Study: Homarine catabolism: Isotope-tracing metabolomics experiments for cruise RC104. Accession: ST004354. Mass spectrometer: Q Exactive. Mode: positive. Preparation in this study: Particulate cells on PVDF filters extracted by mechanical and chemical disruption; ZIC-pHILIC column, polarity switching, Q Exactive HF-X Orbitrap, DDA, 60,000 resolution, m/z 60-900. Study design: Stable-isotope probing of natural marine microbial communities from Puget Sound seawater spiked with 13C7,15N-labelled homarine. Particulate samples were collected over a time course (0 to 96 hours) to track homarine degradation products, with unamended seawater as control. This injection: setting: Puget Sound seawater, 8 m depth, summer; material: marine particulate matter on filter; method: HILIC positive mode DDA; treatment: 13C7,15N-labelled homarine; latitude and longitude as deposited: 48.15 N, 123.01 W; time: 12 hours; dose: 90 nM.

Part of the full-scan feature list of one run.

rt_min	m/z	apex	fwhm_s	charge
9.93	215.0890	1.9e4	38	-
9.93	183.0844	1.4e4	17	-
9.93	213.0943	1.3e4	27	-
9.93	313.0530	1.2e4	11	-
9.93	93.0550	8.7e3	9	-
9.93	176.0916	8.5e3	15	-
9.96	144.0784	4.3e4	15	-
9.96	755.0190	3.6e4	36	-
9.96	200.9620	2.0e4	34	-
9.96	245.1857	1.7e4	16	-
9.96	265.9293	1.3e4	19	-
9.96	304.2478	1.2e4	32	-
9.96	237.1959	8.5e3	42	-
9.96	536.1648	7.5e3	11	-
9.98	197.0099	1.7e4	11	-
9.98	151.0422	1.6e4	13	-
9.98	174.9879	1.3e4	22	-
9.98	290.9299	1.3e4	15	-
9.98	131.9602	1.0e4	12	-
9.98	168.0688	7.1e3	12	-
9.98	109.1014	6.9e3	18	-
10.00	173.0920	3.2e4	13	-
10.00	132.4953	2.9e4	11	-
10.00	761.0100	2.9e4	41	-
10.00	132.0736	2.0e4	15	-
10.00	293.9300	1.6e4	21	-
10.00	144.0042	1.3e4	25	-
10.00	187.1263	1.0e4	52	-
10.00	148.0966	1.0e4	7	-
10.00	101.0794	8.9e3	16	-
10.00	172.1330	8.3e3	26	-
10.02	136.0754	3.0e4	24	-
10.02	84.0579	2.8e4	34	-
10.02	60.0581	2.5e4	13	-
10.02	136.0215	1.8e4	106	-
10.02	132.1304	1.7e4	8	-
10.02	74.0606	1.4e4	15	-
10.02	184.9673	1.3e4	17	-
10.02	288.9328	1.3e4	11	-
10.02	180.0728	9.8e3	11	-
10.04	167.1058	2.8e4	14	-
10.04	217.0886	1.9e4	23	-
10.04	115.0602	1.7e4	23	-
10.04	365.5498	1.5e4	9	-
10.04	61.0112	1.2e4	5	-
10.04	163.0922	1.1e4	6	-
10.04	212.0200	1.1e4	11	-
10.04	124.0064	1.0e4	8	-
10.04	167.9575	9.7e3	15	-
10.06	143.1542	2.3e4	29	-
10.06	174.9945	2.3e4	26	-
10.06	95.0494	2.3e4	14	-
10.06	115.0589	1.6e4	19	-
10.06	722.0153	1.6e4	15	-
10.09	135.0175	3.9e4	5	-
10.09	714.0274	2.0e4	13	-
10.09	117.9546	1.4e4	21	-
10.11	753.0215	2.1e4	29	-
10.11	165.0545	1.7e4	22	-
10.11	99.9802	1.1e4	40	-
10.13	658.0657	3.1e4	32	-
10.13	166.1088	2.0e4	12	-
10.13	174.0104	1.2e4	13	-
10.15	139.1229	3.5e4	159	-
10.15	62.0191	3.1e4	11	-
10.17	720.0186	4.4e4	18	-
10.17	88.0220	3.3e4	15	-
10.17	71.0377	3.2e4	43	-
10.17	65.0226	2.9e4	12	-
10.17	190.1437	2.5e4	14	-
10.17	107.0706	1.7e4	34	-
10.19	61.0114	4.3e4	14	-
10.19	420.5501	3.8e4	19	-
10.19	662.0593	2.8e4	22	-
10.19	878.0662	1.8e4	10	-
10.19	123.6601	1.5e4	15	-
10.21	179.0735	3.6e4	23	-
10.21	195.0130	3.6e4	75	-
10.21	421.5484	1.9e4	40	-
10.23	135.1930	4.4e4	12	-
10.23	135.0693	3.8e4	15	-
10.23	394.0477	1.6e4	25	-
10.25	84.0577	2.6e4	10	-
10.25	90.0611	2.1e4	36	-
10.27	609.0565	4.2e4	36	-
10.27	660.0626	3.7e4	20	-
10.27	143.1541	3.1e4	14	-
10.27	95.0493	2.9e4	5	-
10.27	215.0887	2.8e4	21	-
10.27	392.0510	2.2e4	14	-
10.27	741.0975	2.0e4	14	-
10.27	168.1090	2.0e4	14	-
10.30	720.0540	3.8e4	32	-
10.30	552.5585	2.9e4	31	-
10.30	130.1591	2.8e4	49	-
10.30	873.5733	1.8e4	23	-
10.32	101.0713	2.8e4	20	-
10.32	604.0641	2.7e4	30	-
10.32	713.5656	2.5e4	39	-
10.32	136.0215	2.0e4	18	-
10.32	558.0504	1.9e4	9	-
10.34	135.0771	4.3e4	10	-
10.34	877.0681	4.1e4	33	-
10.34	870.0793	4.0e4	11	-
10.34	419.5515	3.6e4	36	-
10.34	137.1153	2.8e4	33	-
10.34	105.0904	2.7e4	46	-
10.34	139.0421	2.3e4	20	-
10.34	869.0801	2.1e4	17	-
10.34	99.0556	1.7e4	17	-
10.34	664.0571	1.6e4	10	-
10.34	725.0485	1.4e4	11	-
10.36	310.5497	3.1e4	15	-
10.36	130.0499	2.9e4	30	-
10.36	84.0576	2.3e4	6	-
10.36	473.5530	1.7e4	11	-
10.36	166.1088	1.6e4	12	-
10.36	130.9803	1.0e4	20	-
10.38	878.0671	4.2e4	5	-
10.38	178.1225	3.2e4	34	-
10.38	714.5640	3.0e4	23	-
10.38	503.0505	3.0e4	41	-
10.38	365.5500	2.7e4	33	-
10.38	821.0691	2.6e4	17	-
10.40	495.0625	2.3e4	15	-
10.40	197.0101	2.2e4	61	-
10.40	147.0916	1.8e4	38	-
10.40	262.1455	1.8e4	12	-
10.40	359.5081	1.7e4	36	-
10.40	199.0048	1.7e4	10	-
10.40	739.1002	1.4e4	31	-
10.40	104.0372	1.3e4	8	-
10.40	143.0639	1.3e4	13	-
10.40	99.5315	1.3e4	7	-
10.42	450.0474	3.9e4	35	-
10.42	716.0249	3.9e4	37	-
10.42	549.0641	3.6e4	31	-
10.42	313.5451	2.5e4	37	-
10.42	554.5556	2.4e4	21	-
10.42	712.5669	2.3e4	20	-
10.42	105.0450	2.3e4	150	-
10.42	819.0719	1.8e4	44	-
10.42	343.0053	1.7e4	10	-
10.42	599.0210	1.5e4	25	-
10.42	198.1277	1.1e4	36	-
10.42	96.0812	8.8e3	10	-
10.44	722.0156	2.7e4	42	-
10.44	141.0666	2.1e4	12	-
10.44	610.0548	1.8e4	21	-
10.44	151.1310	1.5e4	93	-
10.44	199.0071	1.3e4	9	-
10.44	345.0023	1.2e4	36	-
10.46	95.0495	3.2e4	26	-
10.46	874.5713	2.6e4	12	-
10.46	172.1160	2.1e4	42	-
10.46	416.5559	1.6e4	10	-
10.46	167.1059	1.5e4	15	-
10.46	200.0012	1.5e4	37	-
10.46	357.2855	1.2e4	14	-
10.46	710.5699	1.1e4	12	-
10.46	256.2632	9.4e3	12	-
10.46	183.9959	9.4e3	19	-
10.48	311.5481	3.7e4	17	-
10.48	172.0066	3.6e4	71	-
10.48	389.0560	3.6e4	36	-
10.48	708.0722	2.8e4	34	-
10.48	603.0653	2.4e4	25	-
10.48	392.0512	1.6e4	33	-
10.48	449.0481	9.1e3	5	-
10.51	418.5530	3.5e4	29	-
10.51	155.9808	2.9e4	79	-
10.51	341.0450	2.6e4	31	-
10.51	551.5600	1.8e4	29	-
10.51	208.9841	1.6e4	52	-
10.51	206.9870	1.3e4	50	-
10.51	83.5364	1.3e4	11	-
10.51	872.5756	1.0e4	9	-
10.51	452.0444	9.9e3	19	-
10.53	312.5468	3.4e4	33	-
10.53	128.9832	1.6e4	21	-
10.53	157.1699	1.6e4	33	-
10.55	337.0509	3.4e4	27	-
10.55	151.0423	3.1e4	19	-
10.55	193.0892	2.1e4	10	-
10.55	111.0556	1.1e4	25	-
10.55	158.1539	1.1e4	57	-
10.57	117.9546	2.8e4	58	-
10.57	232.0436	2.2e4	45	-
10.57	247.1649	9.9e3	13	-
10.57	236.0739	8.8e3	21	-
10.57	722.0512	8.4e3	23	-
10.59	185.9805	4.4e4	69	-
10.59	344.0410	3.6e4	53	-
10.59	85.0289	1.9e4	12	-
10.59	115.0602	1.8e4	56	-
10.59	821.0699	1.5e4	18	-
10.59	91.0547	1.1e4	9	-
10.59	145.0495	8.9e3	11	-
10.62	300.1650	3.2e4	16	-
10.62	97.0288	2.7e4	22	-
10.62	93.0551	2.0e4	20	-
10.62	163.0600	2.0e4	13	-
10.62	161.1072	1.9e4	63	-
10.62	164.0764	1.4e4	8	-
10.62	823.0660	1.3e4	20	-
10.62	392.2873	1.0e4	18	-
10.62	172.1524	9.6e3	11	-
10.62	126.0775	6.7e3	6	-
10.64	203.0968	3.1e4	11	-
10.64	242.2224	1.5e4	31	-
10.64	368.4955	1.2e4	32	-
10.64	358.5096	1.1e4	25	-
10.64	240.1422	9.1e3	22	-
10.64	74.5312	8.1e3	12	-
10.66	289.0408	2.3e4	34	-
10.66	215.0890	2.0e4	65	-
10.66	305.9067	9.6e3	7	-
10.66	343.2952	9.1e3	28	-
10.68	221.9571	4.2e4	60	-
10.68	124.0064	1.9e4	49	-
10.68	202.0034	1.6e4	34	-
10.68	188.9682	1.2e4	43	-
10.68	217.1069	7.9e3	12	-
10.68	138.0274	7.2e3	9	-
10.68	188.1280	6.9e3	18	-
10.71	166.0531	3.5e4	41	-
10.71	103.0507	2.9e4	159	-
10.71	175.1229	1.2e4	43	-
10.71	162.1276	1.2e4	133	-
10.71	385.1285	1.1e4	15	-
10.73	133.0634	1.2e4	50	-
10.73	97.0400	9.7e3	19	-
10.75	204.1230	2.7e4	24	-
10.75	182.9703	2.5e4	41	-
10.75	184.9674	2.4e4	47	-
10.75	223.9542	1.5e4	47	-
10.75	123.0488	1.1e4	12	-
10.75	238.9837	1.1e4	48	-
10.75	83.0385	7.4e3	16	-
10.77	138.0219	2.3e4	42	-
10.77	366.4985	1.2e4	25	-
10.77	760.0272	1.2e4	18	-
10.77	199.0065	1.1e4	26	-
10.77	126.0374	7.1e3	7	-
10.80	288.9405	8.9e3	26	-
10.80	873.5724	8.3e3	12	-
10.82	160.9768	1.2e4	47	-
10.82	184.0370	1.2e4	22	-
10.82	354.0884	9.3e3	9	-
10.82	143.0638	8.7e3	8	-
10.82	179.0539	8.1e3	10	-
10.84	236.9865	1.8e4	59	-
10.84	201.0109	1.2e4	38	-
10.84	186.9645	1.2e4	31	-
10.84	249.1273	1.2e4	20	-
10.84	173.0209	1.1e4	17	-
10.84	276.1381	1.0e4	23	-
10.84	65.0267	7.1e3	11	-
10.87	193.1335	8.8e3	30	-
10.87	310.0533	8.2e3	13	-
10.87	96.0448	7.1e3	14	-
10.89	98.9845	3.9e4	34	-
10.89	209.9805	3.7e4	68	-
10.89	95.0495	2.3e4	9	-
10.89	86.0844	2.3e4	53	-
10.89	158.0811	1.1e4	42	-
10.89	91.0547	1.0e4	16	-
10.89	159.0303	1.0e4	17	-
10.89	138.0549	7.1e3	16	-
10.91	147.0763	2.6e4	28	-
10.91	174.9880	2.6e4	60	-
10.91	103.0708	2.0e4	20	-
10.91	348.1479	1.8e4	27	-
10.91	187.9842	1.4e4	41	-
10.91	234.9894	1.4e4	49	-
10.91	202.9593	7.8e3	10	-
10.91	107.0606	7.6e3	10	-
10.93	185.9871	1.9e4	52	-
10.93	140.0106	1.8e4	25	-
10.93	163.0731	1.6e4	31	-
10.93	104.0372	8.8e3	28	-
10.95	84.0579	2.4e4	50	-
10.95	115.0589	2.1e4	69	-
10.95	212.0202	1.4e4	50	-
10.95	184.9841	1.4e4	49	-
10.95	150.0856	1.1e4	17	-
10.95	257.1242	7.8e3	10	-
10.95	80.9484	7.5e3	16	-
10.97	122.0846	3.5e4	29	-
10.97	186.9711	1.9e4	45	-
10.97	102.0738	1.6e4	29	-
10.97	174.0105	1.4e4	50	-
10.97	178.0984	1.1e4	26	-
10.97	603.0660	1.0e4	8	-
10.97	132.9840	9.8e3	24	-
10.97	214.9425	8.8e3	8	-
10.97	89.0602	8.0e3	22	-
10.99	166.0894	3.1e4	31	-
10.99	171.9944	1.9e4	53	-
10.99	165.0861	1.9e4	20	-
10.99	150.0793	1.7e4	27	-
10.99	166.0831	1.5e4	31	-
10.99	160.0734	1.4e4	10	-
10.99	103.0772	1.4e4	24	-
10.99	202.0406	1.4e4	50	-
10.99	149.0822	1.2e4	28	-
10.99	128.0707	1.1e4	30	-
10.99	193.1263	9.2e3	12	-
10.99	165.1466	8.6e3	43	-
10.99	141.1385	7.8e3	8	-
11.02	101.1077	4.5e4	39	-
11.02	146.0811	1.1e4	32	-
11.02	761.0267	1.1e4	24	-
11.02	359.5082	8.4e3	10	-
11.04	175.1076	4.0e4	15	-
11.04	179.1017	3.8e4	26	-
11.04	130.0863	2.2e4	28	-
11.04	176.9915	1.9e4	46	-
11.04	259.1286	1.8e4	15	-
11.04	191.1025	1.6e4	19	-
11.04	245.0953	1.3e4	40	-
11.04	99.5315	9.9e3	30	-
11.04	392.2871	8.0e3	29	-
11.06	134.0996	2.3e4	16	-
11.06	278.1403	2.2e4	15	-
11.06	112.0953	1.7e4	57	-
11.06	174.0039	1.1e4	44	-
11.09	95.0495	2.9e4	14	-
11.09	253.1410	2.3e4	17	-
11.09	387.8460	9.7e3	18	-
11.09	600.0196	8.3e3	8	-
11.09	251.1113	7.4e3	10	-
11.11	277.9526	1.9e4	27	-
11.11	99.9802	1.9e4	46	-
11.11	183.0300	9.6e3	7	-
11.11	172.9547	8.0e3	15	-
11.13	291.9329	3.6e4	28	-
11.13	299.9087	1.6e4	30	-
11.13	315.8797	1.5e4	22	-
11.13	385.8489	1.5e4	26	-
11.13	244.2018	1.2e4	23	-
11.13	203.0432	1.1e4	31	-
11.13	356.1175	1.1e4	19	-
11.13	160.0968	9.9e3	22	-
11.13	192.0865	9.1e3	19	-
11.16	293.9300	3.6e4	37	-
11.16	301.9059	2.3e4	18	-
11.16	250.1284	2.1e4	26	-
11.16	160.0178	2.1e4	50	-
11.16	220.1178	2.0e4	23	-
11.16	295.9272	1.8e4	37	-
11.16	263.9322	1.7e4	37	-
11.16	275.9554	1.6e4	18	-
11.16	313.8825	1.5e4	47	-
11.16	172.1524	1.2e4	69	-
11.16	303.9095	1.1e4	24	-
11.16	197.1164	1.0e4	22	-
11.16	290.2686	1.0e4	14	-
11.16	386.8497	9.7e3	14	-
11.16	311.8855	9.2e3	8	-
11.16	198.1276	8.4e3	25	-
11.16	203.1389	8.3e3	16	-
11.16	234.1851	7.2e3	8	-
11.18	198.9649	3.7e4	48	-
11.18	200.9621	2.7e4	50	-
11.18	293.9237	2.3e4	21	-
11.18	303.9030	2.2e4	19	-
11.18	217.1182	1.5e4	16	-
11.18	133.9680	1.3e4	46	-
11.18	267.9265	1.2e4	43	-
11.18	279.9030	1.2e4	21	-
11.18	399.8293	1.0e4	11	-
11.18	307.9038	8.7e3	14	-
11.20	294.8846	3.0e4	11	-
11.20	95.0495	2.8e4	9	-
11.20	265.9293	2.6e4	17	-
11.20	218.1386	2.4e4	19	-
11.20	250.9065	2.1e4	20	-
11.20	252.9036	2.0e4	32	-
11.20	296.8818	1.9e4	14	-
11.20	292.8874	1.7e4	17	-
11.20	305.9067	1.5e4	28	-
11.20	254.9007	1.2e4	18	-
11.20	277.9059	1.1e4	15	-
11.20	317.8769	1.1e4	11	-
11.20	279.9497	9.3e3	12	-
11.20	159.9355	7.1e3	14	-
11.23	161.0630	1.5e4	16	-
11.23	305.9002	1.3e4	13	-
11.23	234.9289	8.1e3	11	-
11.23	134.0964	8.0e3	25	-
11.23	112.0759	7.7e3	20	-
11.25	257.9893	3.5e4	18	-
11.25	144.0042	2.1e4	27	-
11.25	145.0010	2.0e4	41	-
11.25	218.9602	1.8e4	12	-
11.25	261.9837	1.6e4	18	-
11.25	157.9385	1.2e4	22	-
11.25	117.9906	8.7e3	18	-
11.25	214.9424	8.2e3	7	-
